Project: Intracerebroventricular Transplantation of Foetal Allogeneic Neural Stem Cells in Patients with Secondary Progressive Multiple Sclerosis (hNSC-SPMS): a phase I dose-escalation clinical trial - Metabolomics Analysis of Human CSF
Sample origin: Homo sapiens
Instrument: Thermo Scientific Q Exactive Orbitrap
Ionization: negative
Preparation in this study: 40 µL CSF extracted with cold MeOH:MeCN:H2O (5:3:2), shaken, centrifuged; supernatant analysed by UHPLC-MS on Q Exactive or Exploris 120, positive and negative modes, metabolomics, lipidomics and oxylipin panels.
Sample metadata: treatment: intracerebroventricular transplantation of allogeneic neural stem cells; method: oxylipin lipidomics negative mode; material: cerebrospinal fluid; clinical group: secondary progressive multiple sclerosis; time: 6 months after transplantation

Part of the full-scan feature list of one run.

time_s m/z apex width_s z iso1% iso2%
395 128.0116 2.2e4 6 - - -
395 142.0147 2.2e4 4 - - -
395 202.0728 2.6e4 21 - - -
396 186.0413 2.6e4 21 - - -
397 202.1078 2.5e4 13 - - -
397 193.0514 2.2e4 9 - - -
397 127.0389 2.2e4 3 - - -
397 145.0585 2.6e4 7 - - -
397 278.1509 2.4e4 2 - - -
397 117.0081 2.3e4 38 - - -
397 215.0821 2.3e4 5 - - -
397 511.1168 2.0e4 4 - - -
397 201.0663 2.6e4 21 - - -
397 122.0109 2.3e4 11 - - -
398 220.0723 2.7e4 6 - - -
398 160.0699 2.6e4 5 - - -
398 231.1135 2.3e4 11 - - -
398 146.0461 2.2e4 7 - - -
398 168.0193 2.1e4 5 - - -
398 163.0696 2.4e4 29 - - -
398 113.0230 2.2e4 3 - - -
398 162.0187 1.9e4 2 - - -
399 174.0412 2.7e4 11 - - -
400 287.1512 2.2e4 7 - - -
400 223.0729 2.0e4 5 - - -
400 126.0184 2.6e4 50 - - -
400 248.1039 2.4e4 8 - - -
401 267.1352 2.4e4 9 - - -
401 120.0078 2.3e4 13 - - -
401 220.0723 2.1e4 4 - - -
402 226.1193 2.7e4 9 - - -
402 196.0509 2.5e4 13 - - -
402 202.0729 1.9e4 5 - - -
402 212.1034 2.3e4 5 - - -
402 242.0552 2.3e4 15 - - -
402 263.1402 2.0e4 5 - - -
403 233.0927 2.0e4 9 - - -
403 262.1198 1.9e4 5 - - -
403 252.1353 2.2e4 4 - - -
403 278.1510 2.0e4 4 - - -
403 245.9834 1.9e4 2 - - -
404 159.0402 2.7e4 4 - - -
404 119.0431 2.3e4 15 - - -
404 162.0187 2.2e4 4 - - -
404 239.1032 2.1e4 4 - - -
404 272.1505 2.4e4 4 - - -
404 233.1291 2.4e4 7 - - -
404 258.1247 2.1e4 7 - - -
405 196.0510 2.3e4 12 - - -
405 146.0460 2.0e4 3 - - -
406 163.0696 2.1e4 6 - - -
406 126.0184 2.1e4 4 - - -
406 168.0193 2.1e4 8 - - -
406 160.0699 2.1e4 3 - - -
406 256.1301 2.1e4 5 - - -
406 287.1513 1.9e4 4 - - -
407 174.0412 2.7e4 9 - - -
407 172.0381 2.3e4 12 - - -
407 226.0981 2.2e4 3 - - -
407 411.1581 2.4e4 3 - - -
407 122.0109 2.1e4 8 - - -
408 191.1010 2.0e4 7 - - -
408 127.0389 2.5e4 10 - - -
408 220.0723 2.3e4 5 - - -
408 252.1352 1.9e4 2 - - -
408 225.0885 1.9e4 7 - - -
409 162.0188 2.1e4 4 - - -
409 272.1505 2.4e4 4 - - -
409 132.0321 2.0e4 3 - - -
410 193.0513 2.4e4 7 - - -
410 146.0461 2.0e4 4 - - -
410 142.0147 2.4e4 12 - - -
411 213.1239 2.0e4 4 - - -
411 242.0934 2.2e4 6 - - -
411 201.1028 2.1e4 3 - - -
411 120.0078 2.2e4 7 - - -
411 431.1232 2.0e4 5 - - -
412 235.1447 2.3e4 4 - - -
412 226.1193 2.2e4 8 - - -
412 202.1078 2.1e4 6 - - -
412 160.0390 1.9e4 8 - - -
412 270.1541 1.9e4 4 - - -
412 126.0184 2.0e4 5 - - -
413 145.0585 2.4e4 15 - - -
413 267.1352 2.2e4 5 - - -
413 189.0410 2.3e4 24 - - -
413 222.0780 2.3e4 14 - - -
413 171.0429 2.1e4 4 - - -
413 193.0724 2.1e4 8 - - -
413 161.0539 2.0e4 4 - - -
414 224.0933 2.3e4 8 - - -
414 215.0569 2.4e4 4 - - -
415 523.0797 2.1e4 6 - - -
416 128.0116 2.0e4 4 - - -
416 159.0401 2.8e4 4 - - -
416 114.0740 2.2e4 3 - - -
417 308.1616 2.2e4 2 - - -
417 217.1184 1.9e4 3 - - -
418 220.0723 2.1e4 7 - - -
